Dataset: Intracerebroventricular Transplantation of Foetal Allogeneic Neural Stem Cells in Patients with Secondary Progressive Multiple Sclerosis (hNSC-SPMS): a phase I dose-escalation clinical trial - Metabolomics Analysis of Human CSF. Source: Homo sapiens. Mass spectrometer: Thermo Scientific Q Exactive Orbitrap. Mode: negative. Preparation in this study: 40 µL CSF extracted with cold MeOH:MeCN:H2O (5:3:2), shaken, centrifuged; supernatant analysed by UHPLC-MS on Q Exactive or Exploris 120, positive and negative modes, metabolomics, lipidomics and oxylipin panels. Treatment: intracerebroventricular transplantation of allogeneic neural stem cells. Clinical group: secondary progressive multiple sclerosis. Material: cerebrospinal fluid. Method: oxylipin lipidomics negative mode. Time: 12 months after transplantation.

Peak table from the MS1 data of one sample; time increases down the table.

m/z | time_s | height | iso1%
659.0271 | 331 | 1.5e5 | 46
103.0387 | 331 | 9.0e4 | -
731.0670 | 331 | 8.4e4 | 58
395.2202 | 331 | 3.4e4 | -
473.1599 | 331 | 2.4e4 | -
749.0773 | 331 | 2.1e4 | 59
429.1948 | 331 | 2.9e4 | -
585.5102 | 331 | 5.9e4 | 48
643.0859 | 331 | 5.2e4 | 50
299.2591 | 331 | 4.9e4 | -
613.5416 | 331 | 4.6e4 | -
116.9196 | 331 | 3.3e4 | -
470.1979 | 331 | 2.6e4 | -
159.1017 | 331 | 2.2e4 | -
717.4437 | 332 | 3.2e4 | 41
156.8938 | 332 | 2.8e4 | -
352.2858 | 332 | 2.2e4 | -
297.2436 | 332 | 1.0e5 | 22
655.0679 | 332 | 4.6e4 | -
512.2371 | 332 | 2.5e4 | -
583.0281 | 332 | 2.4e4 | -
613.0759 | 333 | 2.4e5 | 56
649.0543 | 333 | 6.2e4 | -
651.0516 | 333 | 4.1e4 | 53
659.0821 | 333 | 3.5e4 | 49
497.0929 | 333 | 1.5e5 | -
374.0634 | 333 | 5.9e4 | -
302.0224 | 333 | 4.1e4 | -
557.0596 | 334 | 2.1e5 | 39
739.0877 | 334 | 2.1e5 | 55
387.0974 | 334 | 1.1e5 | 27
723.1277 | 334 | 1.1e5 | 54
785.0931 | 334 | 9.7e4 | 65
721.1295 | 334 | 9.7e4 | -
722.1302 | 334 | 7.9e4 | -
611.1148 | 334 | 7.0e4 | 52
649.0352 | 334 | 7.0e4 | 61
755.1328 | 334 | 6.1e4 | 42
641.1072 | 334 | 4.7e4 | 64
343.0529 | 334 | 3.3e4 | -
654.0898 | 334 | 3.1e4 | -
740.1217 | 334 | 3.1e4 | -
448.0824 | 334 | 2.6e4 | -
565.0163 | 334 | 2.1e4 | -
490.9961 | 334 | 3.1e5 | 45
446.0849 | 334 | 1.3e5 | -
240.0636 | 334 | 9.7e4 | -
163.0606 | 334 | 4.7e4 | -
747.1187 | 334 | 2.2e4 | -
734.0963 | 334 | 1.7e5 | 62
457.3173 | 334 | 6.1e4 | -
775.1841 | 334 | 5.6e4 | 55
775.1474 | 334 | 5.5e4 | 52
759.1147 | 334 | 4.7e4 | 51
525.0783 | 334 | 4.1e4 | -
748.1463 | 334 | 3.8e4 | 58
627.0560 | 334 | 3.7e4 | 46
127.0379 | 334 | 2.1e4 | -
657.0469 | 335 | 7.1e4 | 63
303.9885 | 335 | 2.2e4 | -
423.1928 | 335 | 2.1e4 | -
538.1850 | 335 | 2.2e4 | -
464.2371 | 335 | 2.2e4 | -
112.9843 | 335 | 2.8e5 | -
537.1139 | 335 | 2.6e5 | 40
375.0244 | 335 | 2.2e5 | -
269.2123 | 335 | 1.1e5 | 23
429.1950 | 335 | 7.6e4 | -
667.5334 | 335 | 7.2e4 | 43
451.0586 | 335 | 6.9e4 | -
421.0296 | 335 | 6.5e4 | -
302.9850 | 335 | 6.0e4 | -
583.1190 | 335 | 5.6e4 | 39
474.1919 | 335 | 4.5e4 | -
627.1469 | 335 | 4.5e4 | 65
143.0702 | 335 | 4.5e4 | -
185.1176 | 335 | 4.4e4 | -
475.1599 | 335 | 4.4e4 | -
575.0879 | 335 | 4.3e4 | -
510.0102 | 335 | 4.2e4 | -
659.5473 | 335 | 4.2e4 | -
519.1035 | 335 | 4.1e4 | 43
199.1333 | 335 | 4.0e4 | -
505.1495 | 335 | 3.9e4 | -
316.9479 | 335 | 3.9e4 | -
511.0071 | 335 | 3.8e4 | -
515.0514 | 335 | 3.7e4 | -
345.0320 | 335 | 3.6e4 | -
506.1507 | 335 | 3.1e4 | -
241.1807 | 335 | 3.0e4 | -
565.1090 | 335 | 2.6e4 | -
185.0812 | 335 | 2.6e4 | -
729.0872 | 335 | 2.6e4 | -
131.0337 | 335 | 2.2e4 | -
171.0655 | 335 | 2.0e4 | -
269.2485 | 335 | 2.0e4 | -
229.1440 | 335 | 2.0e4 | -
407.2650 | 336 | 1.0e5 | 29
131.0701 | 336 | 3.8e4 | -
418.9590 | 336 | 3.8e4 | -
574.0914 | 336 | 3.7e4 | -
477.1616 | 336 | 2.6e4 | -
257.1757 | 336 | 3.9e4 | -
112.9842 | 336 | 3.1e5 | -
253.2171 | 337 | 1.4e5 | -
303.2330 | 337 | 1.3e5 | -
241.2169 | 337 | 1.1e5 | -
323.2205 | 337 | 1.0e5 | -
284.9742 | 337 | 1.1e5 | -
103.0386 | 337 | 1.0e5 | -
120.9417 | 337 | 8.9e4 | -
101.9323 | 337 | 4.4e4 | -
639.1271 | 337 | 2.6e5 | 55
461.3944 | 337 | 2.4e5 | -
120.8254 | 337 | 2.3e5 | -
537.1329 | 337 | 2.2e5 | -
460.8455 | 337 | 2.2e5 | -
208.9755 | 337 | 2.1e5 | -
115.4046 | 337 | 2.1e5 | -
393.0701 | 337 | 2.1e5 | -
301.0056 | 337 | 1.8e5 | -
653.0889 | 337 | 1.8e5 | -
449.0442 | 337 | 1.7e5 | -
419.0515 | 337 | 1.6e5 | -
120.9595 | 337 | 1.2e5 | -
226.9864 | 337 | 1.2e5 | -
355.0334 | 337 | 1.1e5 | -
339.9885 | 337 | 8.3e4 | -
281.0007 | 337 | 7.1e4 | -
363.0431 | 337 | 6.5e4 | -
358.9930 | 337 | 6.4e4 | -
339.0021 | 338 | 2.8e5 | -
505.9426 | 338 | 2.8e5 | -
549.1306 | 338 | 2.7e5 | 48
431.1229 | 338 | 2.2e5 | -
529.1036 | 338 | 1.8e5 | -
340.0007 | 338 | 9.9e4 | -
283.9945 | 338 | 6.8e4 | -
126.9062 | 338 | 5.7e4 | -
633.0568 | 338 | 2.2e5 | 52
375.0589 | 338 | 1.3e5 | -
191.0189 | 338 | 1.1e5 | -
526.1080 | 338 | 1.1e5 | -
530.1357 | 339 | 7.2e4 | -
538.1317 | 339 | 6.1e4 | -
525.0777 | 339 | 1.2e5 | -
134.8934 | 339 | 1.0e5 | -
537.0774 | 339 | 8.7e4 | -
195.0142 | 339 | 4.9e4 | -
725.0869 | 340 | 2.8e5 | 61
315.0574 | 341 | 3.1e5 | 29
707.0762 | 341 | 2.9e5 | 60
210.0659 | 341 | 1.5e5 | -
734.0958 | 341 | 1.4e5 | -
326.1872 | 341 | 8.6e4 | -
736.0935 | 341 | 8.4e4 | -
422.1902 | 341 | 8.3e4 | -
491.9992 | 341 | 7.3e4 | -
243.0530 | 341 | 7.3e4 | -
131.0339 | 341 | 3.7e4 | -
699.1862 | 341 | 3.1e5 | 61
300.0430 | 341 | 3.0e5 | -
672.1469 | 341 | 2.4e5 | 65
581.0493 | 341 | 2.1e5 | 44
509.0103 | 341 | 1.9e5 | -
285.0649 | 341 | 1.9e5 | -
136.0467 | 341 | 1.8e5 | -
211.0458 | 341 | 1.5e5 | -
717.1059 | 341 | 1.4e5 | 55
283.0858 | 341 | 1.3e5 | -
490.9980 | 341 | 1.2e5 | -
301.0410 | 341 | 1.2e5 | -
169.0336 | 341 | 9.4e4 | -
241.0387 | 341 | 8.3e4 | -
133.0678 | 341 | 7.9e4 | -
227.0217 | 341 | 7.8e4 | -
583.0280 | 341 | 6.9e4 | -
118.9611 | 341 | 6.7e4 | -
150.9878 | 341 | 6.7e4 | -
713.2013 | 341 | 6.7e4 | -
207.0870 | 341 | 6.1e4 | -
312.1719 | 341 | 6.0e4 | -
265.1477 | 341 | 5.2e4 | -
391.2523 | 342 | 1.8e5 | -
167.0192 | 342 | 1.6e5 | -
239.4441 | 342 | 1.3e5 | -
222.6789 | 342 | 1.2e5 | -
238.6720 | 342 | 1.2e5 | -
223.3746 | 342 | 1.0e5 | -
499.3643 | 342 | 9.5e4 | -
508.3075 | 342 | 9.4e4 | -
313.4957 | 342 | 9.3e4 | -
656.9043 | 342 | 9.3e4 | -
314.6579 | 342 | 8.6e4 | -
653.4049 | 342 | 8.6e4 | -
751.0774 | 342 | 8.5e4 | -
103.0387 | 342 | 8.2e4 | -
378.2761 | 342 | 7.6e4 | -
296.5121 | 342 | 7.0e4 | -
747.1176 | 342 | 6.3e4 | 76
314.4909 | 342 | 6.2e4 | -
297.5808 | 342 | 6.2e4 | -
340.2033 | 342 | 6.0e4 | -
697.1706 | 342 | 5.4e4 | -
749.0776 | 342 | 5.4e4 | -
162.8924 | 342 | 4.6e4 | -
156.8939 | 342 | 3.3e4 | -
165.2634 | 342 | 1.2e5 | -
222.6823 | 342 | 5.0e4 | -
511.2327 | 342 | 2.8e4 | -
745.1177 | 343 | 8.9e4 | -
521.1370 | 344 | 1.8e5 | 40
432.0321 | 344 | 4.9e4 | -
523.0616 | 344 | 2.9e4 | -
785.0542 | 344 | 1.5e5 | 57
613.0761 | 344 | 1.4e5 | 54
433.0287 | 344 | 3.5e4 | -
659.0271 | 344 | 2.1e5 | 65
795.1479 | 344 | 1.7e5 | 71
669.1206 | 345 | 8.3e4 | -
597.0802 | 345 | 1.4e5 | 43
522.3228 | 345 | 9.7e4 | -
589.0696 | 346 | 1.0e5 | 52
771.1161 | 346 | 9.6e4 | 74
669.4587 | 346 | 2.4e4 | -
423.0095 | 346 | 2.0e5 | 27
539.0928 | 346 | 1.4e5 | 37
304.9643 | 346 | 1.4e5 | -
695.1658 | 346 | 1.4e5 | -
465.0564 | 346 | 1.3e5 | 32
710.1656 | 346 | 1.2e5 | 72
703.1427 | 346 | 8.5e4 | 57
477.3430 | 346 | 7.0e4 | -
685.1127 | 346 | 7.0e4 | -
393.0168 | 346 | 4.6e4 | -
232.9243 | 346 | 4.4e4 | -
739.1918 | 346 | 4.3e4 | 52
715.1814 | 346 | 4.1e4 | -
453.0378 | 346 | 4.0e4 | -
725.1768 | 346 | 3.5e4 | -
701.1663 | 346 | 3.0e5 | 56
696.1466 | 346 | 2.8e5 | 68
347.0112 | 346 | 1.9e5 | -
699.1485 | 346 | 1.4e5 | 52
463.0955 | 346 | 1.2e5 | -
681.1512 | 346 | 8.9e4 | 52
389.0584 | 346 | 7.0e4 | -
274.9718 | 346 | 6.9e4 | -
519.8353 | 346 | 6.8e4 | -
571.1112 | 346 | 6.0e4 | -
573.1100 | 346 | 5.7e4 | -
641.0142 | 346 | 5.3e4 | 55
523.3266 | 346 | 4.7e4 | -
414.9982 | 346 | 4.6e4 | -
350.9696 | 346 | 4.6e4 | -
680.1547 | 346 | 4.4e4 | -
701.0739 | 346 | 4.0e4 | 56
343.0526 | 346 | 3.5e4 | -
726.1770 | 346 | 3.4e4 | -
317.0185 | 346 | 2.8e4 | -
415.0925 | 347 | 6.1e4 | -
301.0056 | 347 | 5.5e4 | -
773.2048 | 347 | 4.8e4 | -
704.1665 | 347 | 3.4e4 | -
119.0602 | 347 | 2.3e4 | -
224.0313 | 347 | 2.9e5 | -
150.9878 | 347 | 4.3e4 | -
705.1424 | 347 | 3.3e4 | -
689.1476 | 347 | 2.5e4 | -
159.9778 | 347 | 2.0e4 | -
719.1495 | 347 | 3.0e5 | 53
167.0192 | 347 | 1.0e5 | -
210.0657 | 347 | 9.1e4 | -
746.1681 | 347 | 7.6e4 | 59
226.0285 | 347 | 5.6e4 | -
211.0458 | 347 | 4.5e4 | -
323.2204 | 347 | 4.1e4 | -
572.1123 | 347 | 3.2e4 | -
507.0308 | 347 | 2.4e4 | -
734.0958 | 348 | 2.7e5 | 67
642.1075 | 348 | 2.1e5 | -
490.9966 | 348 | 1.9e5 | 41
756.1154 | 348 | 1.6e5 | 71
643.1050 | 348 | 1.4e5 | 45
741.1176 | 348 | 5.9e4 | 56
770.1319 | 348 | 4.7e4 | -
433.0116 | 348 | 4.0e4 | -
587.5080 | 348 | 4.2e4 | -
141.0294 | 348 | 2.4e4 | -
255.2328 | 348 | 2.9e5 | 18
447.0642 | 348 | 1.0e5 | -
403.3064 | 348 | 8.4e4 | -
613.5419 | 348 | 5.9e4 | -
448.0645 | 348 | 5.4e4 | -
281.2489 | 348 | 4.0e4 | -
667.1416 | 349 | 1.5e5 | 67
685.1518 | 349 | 1.4e5 | 71
164.8177 | 349 | 1.2e5 | -
723.1255 | 349 | 6.2e4 | -
159.0402 | 349 | 3.9e4 | -
148.8178 | 349 | 3.8e4 | -
358.0140 | 349 | 3.1e4 | -
100.9978 | 349 | 2.8e4 | -
565.1089 | 349 | 2.8e4 | -
312.4976 | 349 | 2.6e4 | -
793.1698 | 349 | 1.6e5 | 69
165.2612 | 349 | 1.4e5 | -
164.8207 | 349 | 8.0e4 | -
222.6833 | 349 | 7.1e4 | -
721.1265 | 349 | 6.4e4 | -
731.1215 | 349 | 5.4e4 | 58
243.0532 | 349 | 5.2e4 | -
749.1467 | 349 | 4.5e4 | -
797.1271 | 350 | 2.0e5 | 46
715.1259 | 350 | 1.6e5 | 64
223.3757 | 350 | 1.2e5 | -
239.4452 | 350 | 1.0e5 | -
222.6783 | 350 | 8.3e4 | -
283.0859 | 350 | 7.1e4 | -
149.1983 | 350 | 4.6e4 | -
127.0388 | 350 | 2.2e4 | -
625.1487 | 350 | 2.1e5 | 53
579.0701 | 350 | 1.9e5 | 46
761.1503 | 350 | 1.4e5 | 72
655.0673 | 350 | 1.0e5 | 56
238.6714 | 350 | 7.2e4 | -
581.1047 | 350 | 6.3e4 | -
463.0593 | 350 | 4.1e4 | -
492.9960 | 350 | 3.8e4 | -
566.0179 | 350 | 2.5e4 | -
173.0347 | 351 | 2.0e4 | -
657.1586 | 351 | 2.2e5 | 36
735.0632 | 351 | 5.6e4 | -
206.9963 | 351 | 5.2e4 | -
565.0162 | 351 | 4.4e4 | -
300.0439 | 351 | 2.0e4 | -
653.0866 | 351 | 3.1e5 | -
609.1533 | 351 | 3.0e4 | -
136.0467 | 351 | 2.6e4 | -
145.0271 | 351 | 2.4e4 | -
219.1134 | 351 | 2.3e4 | -
713.0544 | 352 | 4.6e4 | -
779.1163 | 353 | 1.6e5 | 65
283.2643 | 353 | 1.2e5 | -
719.1495 | 353 | 2.0e5 | 64
752.1950 | 353 | 9.1e4 | 66
773.2067 | 353 | 5.9e4 | 52
766.2087 | 353 | 4.2e4 | -
417.0717 | 353 | 3.1e4 | -
769.1872 | 353 | 3.0e4 | -
748.1686 | 353 | 2.8e4 | -
654.0867 | 354 | 1.7e5 | -
655.0871 | 354 | 1.4e5 | 40
768.1894 | 354 | 3.0e4 | -
579.1615 | 354 | 2.8e4 | -
782.2041 | 354 | 2.7e4 | -
771.1879 | 354 | 2.6e4 | -
171.0554 | 354 | 2.3e4 | -
567.0886 | 354 | 3.0e5 | 43
563.1294 | 354 | 8.0e4 | 52
767.2088 | 354 | 3.7e4 | -
713.1472 | 354 | 3.6e4 | -
129.0318 | 354 | 3.5e4 | -
667.1419 | 355 | 1.2e5 | -
669.1433 | 355 | 4.4e4 | -
727.1096 | 355 | 4.2e4 | 53
227.1033 | 355 | 2.4e4 | -
240.0637 | 355 | 7.6e4 | -
285.0650 | 356 | 2.1e4 | -
449.3126 | 356 | 4.0e4 | -
157.0860 | 356 | 2.1e4 | -
425.3637 | 357 | 2.3e4 | -
767.5322 | 357 | 4.0e4 | -
741.5165 | 357 | 3.0e4 | -
326.1878 | 357 | 2.0e4 | -
491.3594 | 358 | 6.6e4 | 33
129.0319 | 358 | 3.4e4 | -
563.4684 | 358 | 3.0e4 | -
781.5481 | 359 | 4.6e4 | -
224.1286 | 359 | 2.2e4 | -
473.3999 | 359 | 3.6e4 | -
223.3757 | 359 | 2.9e4 | -
165.2613 | 359 | 2.9e4 | -
769.5481 | 359 | 4.0e4 | -
795.5636 | 360 | 4.5e4 | -
129.0318 | 360 | 4.0e4 | -
113.0231 | 360 | 2.3e4 | -
225.0073 | 360 | 2.0e4 | -
244.1199 | 361 | 2.2e4 | -
273.1358 | 361 | 2.6e4 | -
154.0275 | 362 | 2.1e4 | -
189.0411 | 362 | 2.4e4 | -
238.1195 | 363 | 2.3e4 | -
170.1177 | 363 | 2.2e4 | -
265.1558 | 363 | 2.1e4 | -
201.0663 | 363 | 2.1e4 | -
216.0888 | 363 | 2.2e4 | -
497.0928 | 364 | 3.4e4 | -
297.1530 | 364 | 2.4e4 | -
267.1352 | 364 | 2.1e4 | -
